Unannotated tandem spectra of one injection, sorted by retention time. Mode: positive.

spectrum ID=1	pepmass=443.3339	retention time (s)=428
#mz, rel. int.
96.0918, 5
153.8516, 4
164.1501, 5
166.0836, 7
198.1382, 7
221.7595, 5
236.9461, 5
249.7367, 7
290.2138, 8
299.1860, 5
302.9745, 6
318.9389, 6
325.3096, 10
327.0118, 4
329.1857, 6
333.0210, 4
334.4063, 5
383.1733, 7
384.1714, 6
386.1830, 4
388.4392, 9
388.7100, 4
402.1982, 5
409.2701, 6
423.2958, 5
424.2013, 4
425.3088, 6
427.3018, 6
429.4109, 4
441.2877, 6
441.3170, 6
443.3325, 100

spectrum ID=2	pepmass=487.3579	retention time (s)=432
#mz, rel. int.
135.1262, 3
144.0849, 4
166.0912, 5
171.0552, 4
215.1496, 4
217.8232, 4
230.0907, 3
233.9896, 4
235.2395, 3
273.1922, 3
287.7708, 3
299.1996, 3
311.9186, 4
315.8998, 4
346.1766, 3
357.2172, 4
359.8817, 4
374.7924, 3
387.3023, 3
389.2476, 3
419.2676, 3
427.3634, 3
441.2833, 4
446.3695, 5
462.1364, 4
466.0726, 3
469.3051, 3
469.3827, 3
470.2930, 3
477.5810, 3
481.9099, 3
485.3373, 3
485.3677, 3
485.8239, 5
487.3610, 100

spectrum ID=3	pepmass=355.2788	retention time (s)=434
#mz, rel. int.
113.0776, 4
165.1587, 7
171.1123, 5
192.1658, 5
209.9957, 6
217.0951, 4
217.1362, 4
219.1351, 3
245.2214, 4
263.2371, 5
279.0790, 4
281.2544, 4
288.2908, 5
289.2869, 5
297.0961, 3
298.0677, 4
301.2581, 5
313.1604, 8
313.1850, 5
313.2978, 6
316.0658, 4
319.2904, 6
331.2997, 6
332.2928, 4
332.3235, 4
335.2143, 2
337.2690, 6
337.6932, 4
349.3014, 4
352.2724, 4
353.3229, 3
355.2809, 100

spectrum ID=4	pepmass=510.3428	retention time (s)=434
#mz, rel. int.
81.0295, 15
164.1271, 18
183.1178, 15
185.1299, 14
195.1240, 17
200.0620, 15
209.8864, 14
224.1101, 13
227.1716, 14
238.1209, 11
244.0874, 16
255.2377, 14
299.1963, 11
311.2934, 65
312.2926, 15
313.3017, 15
315.3730, 10
327.2025, 24
341.3058, 12
353.2635, 10
372.1693, 14
435.3332, 10
451.8233, 10
453.3445, 16
465.1064, 14
472.3716, 11
475.3003, 11
475.7951, 13
487.2640, 20
508.3298, 11
508.4101, 10
510.3413, 100

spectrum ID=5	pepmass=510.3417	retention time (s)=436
#mz, rel. int.
130.9803, 15
133.0820, 22
152.0082, 14
162.9006, 16
163.1496, 14
164.1312, 11
189.1570, 12
211.1805, 10
221.1467, 10
224.8141, 10
237.2068, 12
245.1628, 15
277.1612, 14
283.2581, 10
304.2997, 11
311.2966, 90
312.2969, 19
313.2915, 11
327.2137, 11
335.1860, 10
348.2615, 12
391.9939, 11
421.3084, 10
430.3643, 11
430.3965, 28
454.3531, 11
468.3577, 12
488.9487, 10
489.1952, 11
507.3292, 11
507.6616, 14
507.8141, 16
508.3317, 16
508.7249, 16
508.8147, 15
510.3465, 100

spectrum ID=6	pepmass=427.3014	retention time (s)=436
#mz, rel. int.
183.8082, 12
194.1163, 20
216.0939, 11
226.9450, 16
253.0251, 13
264.1593, 7
265.2506, 13
271.2060, 15
289.9057, 15
302.9367, 13
311.2972, 20
312.2144, 15
313.2633, 13
323.2403, 5
325.0966, 15
341.1960, 7
365.2059, 12
368.2865, 7
369.2497, 15
384.2654, 17
385.1610, 11
385.1896, 31
386.1757, 20
389.3345, 10
393.4493, 10
409.3390, 13
411.3751, 7
421.8683, 9
424.7594, 15
425.2136, 62
425.3015, 16
427.3006, 100

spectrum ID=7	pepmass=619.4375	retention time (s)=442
#mz, rel. int.
251.1224, 11
265.1497, 13
281.2279, 13
335.2364, 12
362.8252, 11
376.2232, 8
404.1801, 12
408.9799, 10
411.2856, 12
427.9478, 11
438.3572, 9
469.3136, 11
477.2503, 8
486.5303, 8
486.8464, 11
496.7110, 11
498.2070, 10
515.6246, 13
521.3531, 11
533.3783, 11
558.3525, 11
575.1301, 9
577.3900, 15
580.3638, 12
583.0905, 19
584.3744, 9
584.4610, 8
589.3647, 11
615.9926, 12
617.3445, 14
617.4161, 9
617.4556, 10
619.4353, 100

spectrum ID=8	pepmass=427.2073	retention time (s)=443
#mz, rel. int.
174.1984, 21
185.0161, 28
198.9908, 16
226.9436, 15
271.1597, 8
273.0245, 18
288.9166, 16
293.1779, 19
313.2311, 16
323.2613, 21
327.2457, 13
347.2477, 18
366.1806, 28
367.2416, 57
367.3355, 18
384.0854, 16
385.1605, 19
394.3098, 12
408.3203, 14
411.2962, 23
414.2780, 12
424.2626, 9
425.2224, 21
425.2819, 35
425.3496, 18
427.2131, 100

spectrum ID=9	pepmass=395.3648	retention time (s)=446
#mz, rel. int.
95.0897, 11
98.1040, 10
105.0700, 14
107.0892, 13
117.0680, 7
119.0899, 8
129.0647, 9
131.0844, 10
141.1708, 12
145.1024, 12
157.1001, 7
159.1097, 7
161.0765, 8
165.1691, 10
173.1205, 8
179.1827, 7
201.1645, 10
205.1956, 9
211.0356, 10
241.2021, 9
247.2267, 7
248.1132, 10
255.2172, 8
270.2494, 7
271.1499, 10
285.2610, 10
297.2509, 9
308.1793, 7
320.1735, 10
338.7038, 8
353.1662, 8
353.2900, 10
377.3328, 11
378.3206, 14
393.2712, 7
395.3657, 100

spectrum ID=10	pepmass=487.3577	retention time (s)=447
#mz, rel. int.
124.1404, 8
188.1098, 15
203.1763, 16
211.1571, 12
226.9857, 15
238.0042, 10
244.2160, 10
260.1534, 14
269.2295, 14
288.1391, 12
305.2479, 10
311.2898, 13
353.2747, 15
373.2260, 12
384.3241, 10
386.8130, 16
388.3098, 10
403.1915, 11
404.1884, 12
411.2737, 13
421.2083, 16
427.2195, 14
441.7351, 11
446.1762, 11
449.1872, 8
452.2168, 10
458.1873, 11
465.1408, 13
466.7992, 8
485.1071, 22
485.3518, 26
487.3587, 100

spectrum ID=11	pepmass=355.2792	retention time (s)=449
#mz, rel. int.
114.0789, 8
121.0967, 8
152.8238, 7
165.1690, 8
211.0586, 8
213.1108, 8
220.9244, 9
244.0387, 4
245.0471, 6
245.2247, 6
272.2160, 9
275.2653, 11
284.0286, 8
284.7099, 4
284.9417, 6
285.6846, 5
287.2140, 6
295.2726, 6
307.3237, 6
317.2065, 7
317.9549, 9
331.3079, 12
331.3811, 9
332.3033, 8
337.6752, 7
338.2606, 9
338.3777, 6
352.0784, 6
352.9379, 9
353.1960, 8
353.2740, 8
353.3493, 4
355.2811, 100

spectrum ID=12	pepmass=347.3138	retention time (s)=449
#mz, rel. int.
107.0665, 76
127.1095, 72
133.0910, 63
141.1660, 100
145.0853, 87
151.0974, 94
152.1013, 39
166.1373, 35
201.1415, 67
242.1116, 54
245.1343, 85
247.8905, 26
257.2114, 89
313.2734, 70
326.0729, 94
328.2509, 26
335.3968, 20
347.3181, 63

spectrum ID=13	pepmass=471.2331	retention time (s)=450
#mz, rel. int.
142.0306, 13
142.9466, 18
147.1206, 8
172.0981, 10
213.1255, 10
217.9497, 11
237.0135, 9
269.2133, 12
272.7221, 8
273.9100, 6
278.7902, 10
299.1860, 9
309.0780, 10
313.2173, 14
313.2525, 14
315.1717, 12
346.4176, 9
348.2574, 8
374.2111, 7
393.3424, 17
402.2102, 6
407.7777, 11
412.1380, 16
421.3694, 6
429.3739, 13
433.2014, 6
435.3333, 10
452.3651, 8
453.3732, 5
468.4521, 7
468.5359, 6
468.6976, 10
469.3039, 9
469.3399, 5
471.2352, 100

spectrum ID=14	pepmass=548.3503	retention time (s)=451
#mz, rel. int.
165.1333, 21
235.1298, 22
294.1160, 18
298.1644, 20
298.3472, 23
312.2634, 18
323.9203, 17
333.1628, 21
369.2494, 20
374.2688, 19
374.4152, 25
387.8315, 20
414.7605, 22
421.8680, 22
427.1292, 21
442.0616, 21
504.8935, 24
513.0522, 17
522.5631, 21
528.3391, 22
529.7032, 20
532.7125, 22
538.1237, 24
538.3112, 19
538.5210, 22
539.4913, 17
541.5134, 20
542.5236, 21
543.1172, 23
545.8340, 18
545.8854, 37
545.9224, 27
546.3862, 27
546.5119, 24
546.7644, 21
548.3511, 100

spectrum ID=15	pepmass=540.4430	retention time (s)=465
#mz, rel. int.
104.0585, 17
133.0845, 26
152.1062, 19
177.1111, 19
191.0750, 21
198.2251, 15
212.9366, 17
221.1387, 19
228.1205, 17
239.1475, 17
241.2516, 23
283.2477, 20
285.2814, 31
293.1507, 21
298.8108, 19
309.1934, 16
325.0316, 20
327.1973, 49
329.2899, 17
329.3151, 23
331.7147, 18
376.2698, 20
395.3105, 21
417.3627, 16
419.2474, 17
427.3059, 18
472.2937, 18
484.3599, 16
498.4783, 17
507.4054, 20
521.3534, 17
523.4197, 100
524.4198, 55
537.3483, 19
538.3414, 17
540.4485, 87

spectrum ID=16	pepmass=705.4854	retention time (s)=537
#mz, rel. int.
105.0722, 9
146.0556, 14
224.1223, 12
227.2018, 11
249.1051, 9
253.2087, 9
261.1466, 10
289.1572, 15
294.9355, 11
309.2777, 13
348.7258, 11
362.9508, 12
373.1917, 11
425.2435, 10
430.9153, 29
433.0899, 11
460.5382, 15
499.3502, 13
531.3310, 10
534.6578, 10
566.8746, 11
606.3741, 12
635.9093, 16
636.4534, 12
638.8156, 12
645.5540, 12
646.9860, 10
671.4525, 13
697.9708, 11
701.5289, 11
702.4958, 10
703.4285, 14
703.4845, 19
703.7668, 15
703.9825, 10
705.4933, 100

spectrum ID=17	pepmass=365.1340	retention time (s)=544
#mz, rel. int.
77.0835, 5
115.9637, 8
158.9645, 30
180.8330, 1
207.1303, 1
221.1109, 10
226.8207, 8
226.9535, 31
255.0869, 12
278.9796, 11
282.8559, 4
295.1887, 11
327.3574, 7
344.2759, 14
363.2052, 9
363.2624, 14
363.3297, 7
365.1357, 100

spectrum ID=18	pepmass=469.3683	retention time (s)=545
#mz, rel. int.
111.0844, 38
170.9589, 49
200.9554, 65
226.9556, 49
252.1644, 43
277.9102, 72
283.8979, 55
289.8884, 69
318.0366, 46
345.9509, 77
354.0869, 77
358.2789, 65
360.3237, 60
361.2045, 57
363.1894, 49
376.0034, 86
385.1120, 63
385.6825, 48
394.9188, 54
404.8128, 46
415.4578, 52
433.0024, 71
454.4882, 43
458.1872, 55
465.4026, 42
466.0211, 45
466.3083, 69
466.3907, 74
466.4896, 63
466.5240, 86
466.8176, 52
467.1905, 63
467.3745, 100
467.5606, 60
467.7930, 68

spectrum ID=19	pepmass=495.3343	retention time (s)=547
#mz, rel. int.
158.9667, 21
226.9502, 9
242.2853, 11
284.0959, 12
285.2746, 12
294.9221, 9
325.2974, 9
334.8141, 11
345.9029, 12
356.1011, 10
362.9316, 19
381.3212, 14
391.9818, 11
425.3623, 11
428.2200, 15
429.2997, 13
430.9063, 17
431.2567, 11
431.9141, 11
444.9748, 16
451.3498, 9
454.3697, 10
475.2354, 16
477.4552, 12
484.3562, 13
492.5601, 10
493.2134, 10
493.3476, 15
493.3858, 11
493.8203, 16
495.3389, 100

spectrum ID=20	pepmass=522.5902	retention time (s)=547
#mz, rel. int.
139.0576, 1
144.9799, 8
254.1311, 3
259.9192, 7
270.2266, 6
270.3174, 15
271.3143, 11
272.0718, 1
298.3448, 18
299.3376, 8
329.2328, 7
385.1747, 6
406.0353, 7
407.8983, 5
426.9318, 8
451.2145, 7
454.0219, 9
462.2138, 4
464.7118, 5
484.3075, 7
487.3345, 9
503.9861, 10
507.4370, 6
519.3287, 5
519.6690, 9
519.9367, 6
520.4678, 2
520.5797, 6
522.5927, 100

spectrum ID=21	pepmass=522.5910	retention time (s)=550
#mz, rel. int.
91.0558, 25
169.0466, 26
184.8810, 29
203.0858, 21
205.1135, 28
224.8858, 27
239.1174, 32
268.2934, 56
270.3122, 100
271.3188, 37
286.2843, 27
296.3392, 25
297.1003, 25
297.1414, 24
298.3505, 89
298.7940, 20
299.2655, 27
299.3491, 57
338.2393, 31
346.9108, 22
357.1990, 18
380.9835, 23
409.1700, 45
446.0507, 30
451.5532, 27
488.3548, 27
507.2805, 19
519.6740, 26
520.5833, 21
520.8770, 25

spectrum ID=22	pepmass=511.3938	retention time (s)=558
#mz, rel. int.
164.9648, 8
226.9500, 18
236.0588, 26
242.9366, 15
254.1187, 6
271.3274, 26
285.2817, 30
298.3401, 21
375.9069, 20
376.8420, 25
379.9044, 19
420.4022, 16
422.8134, 20
441.2973, 24
441.3188, 14
445.0467, 11
446.8793, 12
451.9467, 23
452.7129, 4
492.3745, 4
508.4603, 8
508.5699, 71
509.2685, 34
509.3448, 25
509.3942, 23
509.4257, 22
509.5852, 63
509.8570, 15
511.3880, 100

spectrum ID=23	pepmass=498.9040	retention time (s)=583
#mz, rel. int.
107.9996, 10
111.0238, 15
139.0461, 18
158.9720, 19
161.0188, 23
169.8681, 18
191.9679, 19
226.9526, 100
227.0035, 9
227.9798, 14
228.0519, 5
235.1241, 17
294.9289, 22
362.9229, 13
364.9865, 18
366.1496, 5
390.4314, 2
403.1376, 2
404.8778, 10
429.6924, 2
430.9107, 17
433.3265, 8
457.3494, 12
470.3848, 9
495.5626, 9
496.3152, 10
496.4907, 4

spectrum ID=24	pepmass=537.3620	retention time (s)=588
#mz, rel. int.
77.0400, 5
160.9735, 6
161.0972, 6
170.8528, 5
171.1443, 5
227.1483, 4
280.2419, 6
285.8001, 5
295.1691, 4
300.9176, 6
368.9636, 4
387.0217, 4
404.9383, 5
430.9149, 5
460.1036, 5
469.9278, 5
477.3043, 8
497.2231, 4
514.9896, 4
520.2286, 7
534.3369, 6
534.8835, 10
535.3560, 5
535.4119, 4
537.3674, 100

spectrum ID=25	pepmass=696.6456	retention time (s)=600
#mz, rel. int.
311.2894, 34
312.2953, 31
312.3480, 29
313.3108, 22
314.8893, 23
350.0092, 7
389.2677, 32
410.1970, 19
504.7596, 20
516.9595, 4
530.6178, 4
561.8673, 18
584.7361, 24
628.4099, 32
653.0803, 36
653.2634, 4
666.7520, 9
687.2590, 19
696.6502, 100

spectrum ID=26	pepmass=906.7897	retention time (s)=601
#mz, rel. int.
84.9182, 6
226.9518, 56
362.9199, 70
371.3372, 47
430.9101, 100
479.6720, 46
506.7496, 6
641.4547, 47
708.4638, 27
732.1105, 6
770.8234, 46
770.8593, 42
770.9008, 19
771.7686, 41
838.8539, 43
848.7866, 43
850.7883, 29
888.1945, 32
888.6691, 28
889.2684, 53
902.8942, 18
905.2580, 41

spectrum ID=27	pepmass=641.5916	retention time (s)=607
#mz, rel. int.
158.9691, 43
176.8908, 35
199.1705, 33
220.0230, 48
226.9518, 58
242.9207, 33
272.9094, 30
282.0764, 25
283.2608, 100
283.8978, 13
284.2599, 38
311.2960, 62
312.2833, 34
373.2412, 50
430.9134, 26
442.8652, 23
485.6879, 4
514.8703, 31
549.4573, 5
552.0029, 47
594.8036, 28
604.7913, 19
621.3988, 46
625.6829, 19
634.8669, 32
638.0604, 34
638.6236, 30
639.4437, 19
639.4850, 22
641.5920, 83

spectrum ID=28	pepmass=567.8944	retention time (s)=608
#mz, rel. int.
90.9778, 39
115.0738, 47
158.9666, 39
226.9502, 38
248.0567, 5
322.2446, 14
327.2636, 34
346.0285, 32
362.9349, 35
370.7192, 34
378.8918, 18
416.3101, 23
425.2758, 29
430.1287, 35
430.9089, 100
498.9048, 28
520.9443, 53
550.7598, 22
560.3768, 29
564.4221, 24
564.7151, 41
565.0557, 56
565.6283, 34
566.0165, 20

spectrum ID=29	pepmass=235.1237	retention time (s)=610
#mz, rel. int.
96.8601, 100
191.9426, 83
212.8959, 70

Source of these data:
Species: Homo sapiens
MS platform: maXis
Material: skin swab
Dataset: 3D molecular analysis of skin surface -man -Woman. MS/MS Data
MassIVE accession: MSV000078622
